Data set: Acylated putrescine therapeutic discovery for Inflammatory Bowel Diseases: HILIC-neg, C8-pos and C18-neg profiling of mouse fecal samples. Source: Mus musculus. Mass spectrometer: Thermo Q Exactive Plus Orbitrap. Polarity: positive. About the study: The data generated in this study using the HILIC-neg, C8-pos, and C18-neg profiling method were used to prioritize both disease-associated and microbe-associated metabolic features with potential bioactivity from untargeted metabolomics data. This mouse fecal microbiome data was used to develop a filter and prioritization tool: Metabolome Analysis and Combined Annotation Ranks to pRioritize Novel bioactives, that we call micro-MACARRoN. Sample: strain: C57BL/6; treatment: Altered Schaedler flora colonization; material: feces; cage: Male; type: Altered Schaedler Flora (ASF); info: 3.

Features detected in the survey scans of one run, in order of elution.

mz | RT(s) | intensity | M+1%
550.417 | 499 | 8.0e5 | -
629.218 | 500 | 8.8e5 | 49
687.503 | 500 | 2.9e5 | -
618.211 | 500 | 9.6e5 | -
551.423 | 500 | 6.5e5 | -
740.522 | 500 | 5.0e5 | 37
805.555 | 500 | 4.5e5 | -
617.960 | 500 | 6.5e5 | 116
817.936 | 500 | 5.3e5 | 133
559.424 | 501 | 8.6e5 | -
804.551 | 501 | 8.4e5 | -
618.713 | 501 | 3.6e5 | -
741.224 | 501 | 3.1e5 | -
852.560 | 501 | 2.3e5 | 55
629.970 | 501 | 2.1e5 | -
676.497 | 501 | 3.7e5 | -
806.568 | 501 | 2.9e5 | -
573.406 | 501 | 2.2e5 | -
559.675 | 501 | 1.0e6 | 39
677.249 | 501 | 2.5e5 | -
896.653 | 501 | 2.0e5 | -
607.455 | 502 | 6.8e5 | -
690.507 | 502 | 6.4e5 | -
665.992 | 502 | 4.5e5 | -
803.260 | 502 | 6.6e5 | 127
665.741 | 502 | 5.8e5 | -
568.494 | 502 | 4.1e5 | 38
676.999 | 502 | 3.8e5 | -
881.643 | 502 | 2.8e5 | 89
607.205 | 502 | 9.0e5 | 44
559.925 | 502 | 6.4e5 | -
786.572 | 502 | 2.2e5 | -
520.509 | 502 | 1.1e6 | 39
586.518 | 502 | 6.3e5 | 43
564.536 | 502 | 5.3e5 | 35
691.509 | 503 | 4.1e5 | 22
724.526 | 503 | 2.0e5 | -
866.968 | 503 | 3.9e5 | -
804.263 | 503 | 3.5e5 | -
781.573 | 503 | 2.9e5 | -
576.475 | 503 | 2.9e5 | 43
606.954 | 503 | 6.9e5 | -
666.243 | 504 | 2.8e5 | -
655.236 | 504 | 3.1e5 | -
700.489 | 504 | 2.5e5 | -
801.548 | 504 | 1.1e6 | 46
867.303 | 504 | 3.8e5 | -
654.735 | 505 | 7.7e5 | -
789.254 | 505 | 6.7e5 | -
852.627 | 505 | 4.1e5 | -
788.585 | 505 | 8.3e5 | 49
493.421 | 505 | 5.0e5 | 32
796.593 | 505 | 3.4e5 | 47
584.501 | 505 | 8.0e5 | 40
596.449 | 505 | 7.1e5 | -
654.484 | 505 | 6.0e5 | 110
552.431 | 505 | 4.3e5 | 48
279.232 | 505 | 4.0e5 | 24
727.572 | 505 | 4.0e5 | 40
713.271 | 505 | 2.6e5 | 81
775.247 | 505 | 2.3e5 | -
596.198 | 505 | 8.6e5 | 40
643.477 | 505 | 6.8e5 | 124
551.504 | 505 | 5.4e5 | -
585.692 | 505 | 4.3e5 | -
633.223 | 505 | 3.7e5 | -
488.467 | 505 | 3.0e5 | -
723.518 | 505 | 2.8e5 | -
965.617 | 505 | 2.5e5 | 85
583.451 | 505 | 2.4e5 | 61
713.522 | 505 | 2.4e5 | -
611.463 | 505 | 2.1e5 | -
788.919 | 506 | 9.6e5 | -
774.578 | 506 | 8.9e5 | -
852.292 | 506 | 4.9e5 | -
702.265 | 506 | 3.2e5 | -
643.728 | 506 | 9.9e5 | 46
585.442 | 506 | 6.8e5 | -
595.947 | 506 | 6.8e5 | 26
572.504 | 506 | 4.8e5 | 44
691.007 | 506 | 3.6e5 | 39
866.634 | 506 | 2.7e5 | -
574.223 | 506 | 2.5e5 | -
852.961 | 506 | 2.5e5 | -
702.014 | 506 | 2.4e5 | -
720.554 | 506 | 8.7e5 | 38
760.237 | 506 | 6.7e5 | -
691.759 | 506 | 2.6e5 | -
518.457 | 506 | 6.0e5 | -
708.463 | 506 | 5.6e5 | 60
774.912 | 506 | 4.6e5 | -
837.283 | 506 | 4.5e5 | 134
770.569 | 506 | 4.2e5 | -
766.580 | 506 | 3.0e5 | 42
832.715 | 506 | 2.9e5 | 56
669.998 | 506 | 2.8e5 | -
585.192 | 507 | 9.1e5 | -
584.940 | 507 | 6.4e5 | 24
851.958 | 507 | 3.5e5 | -
773.909 | 507 | 9.5e5 | 139
810.733 | 507 | 5.6e5 | 70
837.952 | 507 | 4.9e5 | -
565.419 | 507 | 2.9e5 | -
967.772 | 507 | 2.7e5 | 74
562.483 | 507 | 2.0e5 | -
574.185 | 507 | 1.1e6 | -
632.722 | 507 | 1.1e6 | -
546.489 | 507 | 7.0e5 | 47
669.245 | 507 | 6.9e5 | -
431.387 | 507 | 2.2e5 | -
621.715 | 508 | 9.2e5 | 52
573.934 | 508 | 8.7e5 | 24
632.972 | 508 | 7.7e5 | 43
669.496 | 508 | 5.4e5 | -
691.258 | 508 | 3.9e5 | -
727.782 | 508 | 2.1e5 | -
822.942 | 508 | 7.2e5 | 77
621.464 | 508 | 6.4e5 | 112
574.687 | 508 | 5.1e5 | -
838.286 | 508 | 3.1e5 | -
901.660 | 508 | 2.1e5 | -
806.569 | 508 | 7.9e5 | 60
680.001 | 508 | 3.4e5 | -
556.614 | 508 | 2.1e5 | -
632.471 | 509 | 6.9e5 | -
680.252 | 509 | 5.2e5 | -
574.436 | 509 | 7.2e5 | -
552.502 | 509 | 2.5e5 | -
610.457 | 509 | 7.5e5 | -
680.502 | 509 | 6.5e5 | -
512.504 | 509 | 6.0e5 | 36
535.472 | 509 | 2.3e5 | 42
395.367 | 509 | 3.2e5 | -
759.903 | 510 | 1.2e6 | -
822.607 | 510 | 4.5e5 | -
495.476 | 510 | 3.0e5 | 49
885.981 | 510 | 2.3e5 | -
610.709 | 510 | 8.7e5 | -
537.395 | 510 | 7.0e5 | 32
668.995 | 510 | 4.1e5 | -
463.451 | 510 | 2.9e5 | 37
900.991 | 510 | 2.6e5 | 103
610.959 | 510 | 6.8e5 | -
515.412 | 510 | 4.1e5 | 33
886.650 | 510 | 2.8e5 | -
546.455 | 510 | 2.5e5 | 53
680.753 | 510 | 2.4e5 | -
532.439 | 510 | 1.2e6 | 38
503.444 | 510 | 2.7e5 | -
754.469 | 510 | 2.3e5 | 46
807.932 | 511 | 5.0e5 | -
760.486 | 511 | 5.5e5 | 44
865.528 | 511 | 4.7e5 | 57
696.650 | 511 | 3.4e5 | 56
822.456 | 511 | 2.8e5 | 40
666.639 | 511 | 2.5e5 | 47
800.474 | 511 | 2.5e5 | 38
848.538 | 511 | 5.2e5 | 53
611.210 | 511 | 3.6e5 | -
886.315 | 511 | 3.3e5 | -
669.746 | 511 | 3.2e5 | -
854.574 | 511 | 2.7e5 | 52
804.551 | 512 | 8.0e5 | 53
716.774 | 512 | 3.5e5 | -
871.975 | 512 | 3.0e5 | -
599.702 | 512 | 8.0e5 | -
808.266 | 512 | 7.5e5 | 74
658.489 | 512 | 6.2e5 | -
871.640 | 512 | 3.9e5 | -
568.423 | 512 | 2.0e5 | -
856.965 | 512 | 4.1e5 | -
705.768 | 512 | 2.7e5 | -
658.239 | 512 | 6.9e5 | -
647.985 | 512 | 2.1e5 | -
793.257 | 513 | 6.0e5 | 138
871.305 | 513 | 2.4e5 | -
599.953 | 513 | 6.7e5 | -
648.496 | 513 | 6.1e5 | 37
586.517 | 513 | 5.3e5 | 44
560.501 | 513 | 4.9e5 | -
657.988 | 513 | 4.8e5 | -
841.955 | 513 | 3.9e5 | -
577.519 | 513 | 3.1e5 | -
808.935 | 513 | 3.0e5 | -
733.576 | 513 | 2.5e5 | 65
658.740 | 513 | 2.9e5 | -
586.438 | 513 | 5.3e5 | 39
564.536 | 513 | 3.7e5 | 41
647.734 | 513 | 3.4e5 | -
538.520 | 514 | 8.7e5 | 38
587.465 | 514 | 8.3e5 | 44
636.226 | 514 | 7.7e5 | 45
793.926 | 514 | 6.5e5 | -
582.509 | 514 | 6.4e5 | 32
599.449 | 514 | 5.5e5 | -
646.981 | 514 | 5.3e5 | -
728.619 | 514 | 4.7e5 | 51
857.299 | 514 | 3.9e5 | -
856.630 | 514 | 3.3e5 | -
568.566 | 514 | 3.1e5 | -
